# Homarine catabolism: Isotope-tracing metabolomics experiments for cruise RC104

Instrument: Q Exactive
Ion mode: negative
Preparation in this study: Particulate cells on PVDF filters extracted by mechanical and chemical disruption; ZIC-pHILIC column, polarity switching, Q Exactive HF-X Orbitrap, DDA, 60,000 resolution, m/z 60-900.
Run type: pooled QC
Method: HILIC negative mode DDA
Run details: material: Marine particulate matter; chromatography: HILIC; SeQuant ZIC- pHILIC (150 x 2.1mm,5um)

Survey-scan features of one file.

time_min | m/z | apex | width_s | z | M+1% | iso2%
2.59 | 133.0395 | 2.0e4 | 19 | - | - | -
2.59 | 162.0775 | 1.9e4 | 23 | - | - | -
2.59 | 138.0297 | 1.9e4 | 18 | - | - | -
2.59 | 120.0190 | 1.8e4 | 16 | - | - | -
2.59 | 158.0461 | 1.8e4 | 9 | - | - | -
2.59 | 140.0453 | 1.7e4 | 19 | - | - | -
2.59 | 152.0454 | 1.7e4 | 12 | - | - | -
2.59 | 94.0034 | 1.6e4 | 7 | - | - | -
2.59 | 127.0501 | 1.6e4 | 18 | - | - | -
2.59 | 174.0773 | 1.5e4 | 16 | - | - | -
2.59 | 164.0454 | 1.5e4 | 15 | - | - | -
2.59 | 117.0190 | 1.4e4 | 11 | - | - | -
2.59 | 135.0300 | 1.3e4 | 7 | - | - | -
2.59 | 112.0503 | 1.3e4 | 19 | - | - | -
2.61 | 98.9544 | 6.7e4 | 23 | - | - | -
2.61 | 178.9329 | 1.8e4 | 20 | - | - | -
2.61 | 179.0339 | 1.4e4 | 13 | - | - | -
2.63 | 162.9590 | 1.0e5 | 110 | - | - | -
2.63 | 180.9570 | 5.3e4 | 53 | - | - | -
2.63 | 156.9420 | 2.1e4 | 50 | - | - | -
2.63 | 112.0391 | 1.4e4 | 20 | - | - | -
2.63 | 139.0500 | 1.3e4 | 19 | - | - | -
2.66 | 228.9313 | 7.3e4 | 103 | - | - | -
2.66 | 96.9343 | 3.2e4 | 12 | - | - | -
2.66 | 159.0664 | 3.0e4 | 9 | - | - | -
2.66 | 186.1127 | 2.5e4 | 20 | - | - | -
2.66 | 312.9012 | 1.5e4 | 38 | - | - | -
2.68 | 210.0775 | 1.6e4 | 14 | - | - | -
2.68 | 94.9124 | 1.6e4 | 17 | - | - | -
2.70 | 109.0093 | 5.5e4 | 23 | - | - | -
2.70 | 133.9435 | 1.7e4 | 62 | - | - | -
2.73 | 88.0390 | 6.4e4 | 23 | - | - | -
2.73 | 211.2788 | 4.5e4 | 13 | - | - | -
2.73 | 294.9031 | 3.1e4 | 60 | - | - | -
2.73 | 212.0250 | 2.3e4 | 164 | - | - | -
2.73 | 222.9140 | 1.7e4 | 37 | - | - | -
2.75 | 272.0182 | 1.8e4 | 137 | - | - | -
2.75 | 61.0254 | 1.4e4 | 13 | - | - | -
2.77 | 113.0231 | 4.4e4 | 26 | - | - | -
2.77 | 98.9324 | 1.4e4 | 53 | - | - | -
2.77 | 154.9463 | 1.4e4 | 29 | - | - | -
2.79 | 310.8771 | 1.8e4 | 21 | - | - | -
2.79 | 133.0858 | 1.5e4 | 34 | - | - | -
2.83 | 212.1323 | 3.4e4 | 29 | - | - | -
2.83 | 156.9954 | 2.4e4 | 36 | - | - | -
2.83 | 61.0160 | 2.2e4 | 10 | - | - | -
2.83 | 334.8956 | 1.8e4 | 29 | - | - | -
2.85 | 61.0187 | 1.7e4 | 12 | - | - | -
2.85 | 212.0257 | 1.7e4 | 85 | 3 | 55 | -
2.87 | 211.2786 | 4.6e4 | 21 | - | - | -
2.87 | 69.0081 | 1.7e4 | 13 | - | - | -
2.87 | 134.8649 | 1.7e4 | 93 | - | - | -
2.90 | 105.0444 | 1.1e5 | 19 | - | - | -
2.90 | 82.0284 | 1.0e5 | 21 | - | - | -
2.90 | 61.1150 | 9.7e4 | 8 | - | - | -
2.90 | 136.0504 | 8.0e4 | 17 | - | - | -
2.90 | 141.0002 | 8.0e4 | 38 | - | - | -
2.90 | 131.0350 | 7.9e4 | 16 | - | - | -
2.90 | 150.0661 | 7.8e4 | 13 | - | - | -
2.90 | 171.0666 | 7.7e4 | 5 | - | - | -
2.90 | 130.0398 | 7.4e4 | 18 | - | - | -
2.90 | 111.0550 | 6.7e4 | 12 | - | - | -
2.90 | 68.0128 | 6.6e4 | 16 | - | - | -
2.90 | 157.0509 | 5.8e4 | 18 | - | - | -
2.90 | 138.0661 | 5.3e4 | 13 | - | - | -
2.90 | 162.0662 | 5.2e4 | 11 | - | - | -
2.90 | 96.0553 | 4.9e4 | 18 | - | - | -
2.90 | 186.0775 | 4.5e4 | 32 | - | - | -
2.90 | 198.0778 | 3.0e4 | 24 | - | - | -
2.90 | 149.0457 | 2.9e4 | 11 | - | - | -
2.90 | 173.0823 | 2.9e4 | 12 | - | - | -
2.90 | 133.0395 | 2.8e4 | 16 | - | - | -
2.90 | 202.0726 | 2.1e4 | 8 | - | - | -
2.90 | 139.0501 | 2.1e4 | 15 | - | - | -
2.90 | 104.0241 | 2.0e4 | 13 | - | - | -
2.90 | 190.0728 | 2.0e4 | 7 | - | - | -
2.90 | 146.0348 | 1.8e4 | 38 | - | - | -
2.90 | 165.0771 | 1.8e4 | 13 | - | - | -
2.90 | 133.0588 | 1.7e4 | 8 | - | - | -
2.90 | 158.0713 | 1.6e4 | 25 | - | - | -
2.90 | 135.0300 | 1.6e4 | 10 | - | - | -
2.90 | 162.0774 | 1.6e4 | 14 | - | - | -
2.90 | 162.9018 | 1.6e4 | 34 | - | - | -
2.90 | 122.0316 | 1.5e4 | 29 | - | - | -
2.90 | 160.0506 | 1.5e4 | 12 | - | - | -
2.90 | 225.0885 | 1.3e4 | 17 | - | - | -
2.90 | 164.0818 | 1.3e4 | 16 | - | - | -
2.90 | 95.0601 | 1.3e4 | 23 | - | - | -
2.90 | 126.0377 | 1.3e4 | 17 | - | - | -
2.90 | 116.0340 | 1.3e4 | 15 | - | - | -
2.92 | 188.9384 | 8.3e4 | 145 | - | - | -
2.92 | 86.0234 | 6.0e4 | 156 | - | - | -
2.92 | 161.0822 | 2.0e4 | 15 | - | - | -
2.92 | 138.9403 | 1.9e4 | 17 | - | - | -
2.92 | 154.9974 | 1.7e4 | 16 | - | - | -
2.94 | 206.0460 | 3.0e4 | 89 | - | - | -
2.94 | 100.0390 | 2.7e4 | 16 | - | - | -
2.94 | 189.0170 | 1.9e4 | 19 | - | - | -
2.94 | 122.0710 | 1.3e4 | 16 | - | - | -
2.96 | 304.0782 | 1.6e4 | 29 | - | - | -
2.96 | 160.0618 | 1.4e4 | 10 | - | - | -
2.98 | 61.0007 | 1.2e5 | 9 | - | - | -
2.98 | 120.0554 | 1.1e5 | 17 | - | - | -
2.98 | 107.0430 | 8.6e4 | 17 | - | - | -
2.98 | 133.0507 | 8.6e4 | 11 | - | - | -
2.98 | 121.0507 | 8.1e4 | 11 | - | - | -
2.98 | 110.0346 | 7.0e4 | 17 | - | - | -
2.98 | 122.0347 | 6.8e4 | 16 | - | - | -
2.98 | 163.0615 | 5.7e4 | 11 | - | - | -
2.98 | 95.0237 | 5.2e4 | 21 | - | - | -
2.98 | 147.0664 | 5.0e4 | 16 | - | - | -
2.98 | 108.0554 | 4.3e4 | 17 | - | - | -
2.98 | 175.0616 | 4.3e4 | 13 | - | - | -
2.98 | 108.0190 | 4.1e4 | 11 | - | - | -
2.98 | 97.0393 | 3.9e4 | 21 | - | - | -
2.98 | 93.0081 | 3.8e4 | 17 | - | - | -
2.98 | 189.0773 | 2.8e4 | 16 | - | - | -
2.98 | 121.0394 | 2.8e4 | 18 | - | - | -
2.98 | 119.0602 | 2.4e4 | 32 | - | - | -
2.98 | 152.0454 | 1.7e4 | 25 | - | - | -
2.98 | 172.0618 | 1.7e4 | 15 | - | - | -
2.98 | 96.9104 | 1.7e4 | 13 | - | - | -
2.98 | 164.0455 | 1.6e4 | 12 | - | - | -
2.98 | 119.0237 | 1.5e4 | 43 | - | - | -
2.98 | 84.0190 | 1.3e4 | 12 | - | - | -
3.01 | 61.0168 | 3.5e4 | 10 | - | - | -
3.01 | 61.0255 | 2.2e4 | 38 | - | - | -
3.01 | 117.0544 | 2.0e4 | 56 | - | - | -
3.01 | 140.0453 | 1.5e4 | 16 | - | - | -
3.01 | 76.0027 | 1.5e4 | 8 | - | - | -
3.01 | 355.1870 | 1.4e4 | 15 | - | - | -
3.01 | 212.2368 | 1.3e4 | 13 | - | - | -
3.03 | 125.0343 | 9.7e4 | 38 | - | - | -
3.03 | 141.0001 | 6.9e4 | 5 | - | - | -
3.03 | 152.9852 | 3.2e4 | 33 | - | - | -
3.03 | 101.0231 | 1.9e4 | 17 | - | - | -
3.05 | 74.0234 | 1.6e4 | 136 | - | - | -
3.05 | 95.9843 | 1.4e4 | 29 | - | - | -
3.05 | 182.9303 | 1.4e4 | 87 | - | - | -
3.07 | 133.0507 | 5.1e4 | 7 | - | - | -
3.07 | 159.0665 | 4.2e4 | 17 | - | - | -
3.07 | 250.0363 | 1.5e4 | 26 | - | - | -
3.09 | 61.9965 | 1.0e5 | 5 | - | - | -
3.14 | 61.0165 | 2.5e4 | 12 | - | - | -
3.14 | 211.7865 | 1.5e4 | 42 | - | - | -
3.14 | 61.0025 | 1.3e4 | 16 | - | - | -
3.16 | 98.9477 | 8.2e4 | 29 | - | - | -
3.16 | 61.0138 | 1.9e4 | 26 | - | - | -
3.18 | 96.9761 | 6.3e4 | 100 | - | - | -
3.18 | 172.9568 | 3.8e4 | 62 | - | - | -
3.18 | 212.0169 | 3.7e4 | 49 | - | - | -
3.18 | 173.0454 | 1.4e4 | 12 | - | - | -
3.18 | 182.0119 | 1.3e4 | 30 | - | - | -
3.18 | 158.0893 | 1.3e4 | 19 | - | - | -
3.21 | 98.9324 | 1.6e4 | 12 | - | - | -
3.21 | 158.9552 | 1.5e4 | 8 | - | - | -
3.22 | 145.0508 | 1.2e5 | 11 | - | - | -
3.22 | 172.0618 | 2.0e4 | 10 | - | - | -
3.22 | 116.0241 | 1.8e4 | 7 | - | - | -
3.22 | 135.0551 | 1.8e4 | 16 | - | - | -
3.22 | 161.0822 | 1.7e4 | 10 | - | - | -
3.22 | 126.9859 | 1.6e4 | 34 | - | - | -
3.22 | 202.0729 | 1.5e4 | 15 | - | - | -
3.22 | 128.0340 | 1.3e4 | 50 | - | - | -
3.25 | 61.1147 | 7.8e4 | 11 | - | - | -
3.25 | 147.0664 | 4.4e4 | 11 | - | - | -
3.25 | 245.0662 | 3.6e4 | 59 | - | - | -
3.27 | 130.0398 | 6.4e4 | 11 | - | - | -
3.27 | 131.0350 | 5.2e4 | 15 | - | - | -
3.27 | 127.0024 | 2.5e4 | 24 | - | - | -
3.27 | 117.0188 | 1.9e4 | 30 | - | - | -
3.27 | 211.0663 | 1.9e4 | 17 | - | - | -
3.27 | 312.0108 | 1.3e4 | 37 | - | - | -
3.32 | 265.1289 | 2.8e4 | 16 | - | - | -
3.36 | 69.0081 | 1.6e4 | 9 | - | - | -
3.38 | 61.1150 | 9.4e4 | 13 | - | - | -
3.38 | 141.0002 | 8.1e4 | 27 | - | - | -
3.38 | 212.8741 | 5.0e4 | 13 | - | - | -
3.38 | 61.0165 | 3.3e4 | 9 | - | - | -
3.38 | 236.1242 | 1.7e4 | 199 | - | - | -
3.40 | 96.9587 | 1.1e5 | 16 | - | - | -
3.40 | 211.2785 | 5.1e4 | 15 | - | - | -
3.40 | 61.0026 | 1.9e4 | 111 | - | - | -
3.40 | 154.9462 | 1.3e4 | 16 | - | - | -
3.45 | 222.9140 | 1.3e4 | 69 | - | - | -
3.47 | 201.1237 | 3.0e4 | 19 | - | - | -
3.49 | 196.9097 | 3.2e4 | 26 | - | - | -
3.49 | 136.8619 | 1.5e4 | 39 | - | - | -
3.52 | 211.0663 | 1.4e4 | 10 | - | - | -
3.52 | 126.9038 | 1.4e4 | 35 | - | - | -
3.54 | 92.0240 | 1.1e5 | 5 | - | - | -
3.54 | 61.0007 | 1.1e5 | 11 | - | - | -
3.54 | 120.0554 | 1.0e5 | 5 | - | - | -
3.54 | 134.0347 | 7.9e4 | 11 | - | - | -
3.54 | 61.1149 | 7.6e4 | 5 | - | - | -
3.54 | 111.0550 | 7.2e4 | 5 | - | - | -
3.54 | 136.0504 | 6.7e4 | 11 | - | - | -
3.54 | 107.0237 | 5.9e4 | 5 | - | - | -
3.54 | 148.0504 | 5.8e4 | 11 | - | - | -
3.54 | 133.0507 | 5.4e4 | 12 | - | - | -
